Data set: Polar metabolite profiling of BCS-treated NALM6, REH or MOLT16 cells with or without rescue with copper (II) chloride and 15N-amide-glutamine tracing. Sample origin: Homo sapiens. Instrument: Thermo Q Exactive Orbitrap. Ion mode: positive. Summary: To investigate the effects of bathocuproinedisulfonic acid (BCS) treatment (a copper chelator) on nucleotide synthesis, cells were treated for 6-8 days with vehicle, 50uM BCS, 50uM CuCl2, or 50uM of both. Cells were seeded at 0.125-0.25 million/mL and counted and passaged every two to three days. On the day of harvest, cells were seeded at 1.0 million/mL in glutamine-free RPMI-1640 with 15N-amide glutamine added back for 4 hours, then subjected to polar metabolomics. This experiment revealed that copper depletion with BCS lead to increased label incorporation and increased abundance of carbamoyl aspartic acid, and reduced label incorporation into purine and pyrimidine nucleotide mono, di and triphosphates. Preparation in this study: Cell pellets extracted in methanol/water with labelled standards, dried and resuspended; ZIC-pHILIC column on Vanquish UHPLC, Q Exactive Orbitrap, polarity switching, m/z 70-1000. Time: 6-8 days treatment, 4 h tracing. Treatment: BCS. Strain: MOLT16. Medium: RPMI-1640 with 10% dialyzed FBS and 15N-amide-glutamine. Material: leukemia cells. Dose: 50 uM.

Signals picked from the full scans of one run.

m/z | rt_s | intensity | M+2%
334.123 | 538 | 2.8e5 | -
383.011 | 538 | 2.5e5 | -
353.118 | 538 | 1.2e5 | -
386.118 | 538 | 1.1e5 | -
343.075 | 538 | 1.1e5 | -
259.091 | 538 | 9.1e4 | -
348.069 | 540 | 8.9e5 | -
380.081 | 540 | 5.5e5 | -
323.093 | 540 | 4.0e5 | -
379.097 | 540 | 2.5e5 | -
98.075 | 540 | 2.3e5 | -
164.067 | 540 | 2.2e5 | -
391.097 | 540 | 1.6e5 | -
207.098 | 540 | 1.5e5 | -
403.097 | 540 | 1.5e5 | -
230.113 | 540 | 1.1e5 | -
221.113 | 540 | 1.1e5 | -
282.081 | 540 | 1.1e5 | -
214.032 | 540 | 9.8e4 | -
223.092 | 541 | 1.9e5 | -
197.140 | 541 | 1.2e5 | -
136.087 | 544 | 7.7e5 | -
117.066 | 544 | 5.5e5 | -
75.055 | 544 | 3.4e5 | -
117.102 | 544 | 3.0e5 | -
461.358 | 544 | 2.2e5 | -
173.140 | 544 | 2.2e5 | -
721.502 | 544 | 2.1e5 | -
107.061 | 544 | 1.9e5 | -
100.051 | 544 | 1.8e5 | -
101.035 | 544 | 1.7e5 | -
145.097 | 544 | 1.7e5 | -
152.034 | 544 | 1.4e5 | -
139.106 | 544 | 1.3e5 | -
233.151 | 544 | 1.3e5 | -
136.051 | 544 | 1.2e5 | -
100.076 | 546 | 8.6e4 | -
349.073 | 546 | 8.3e4 | -
146.093 | 547 | 1.1e6 | -
158.045 | 547 | 1.3e5 | -
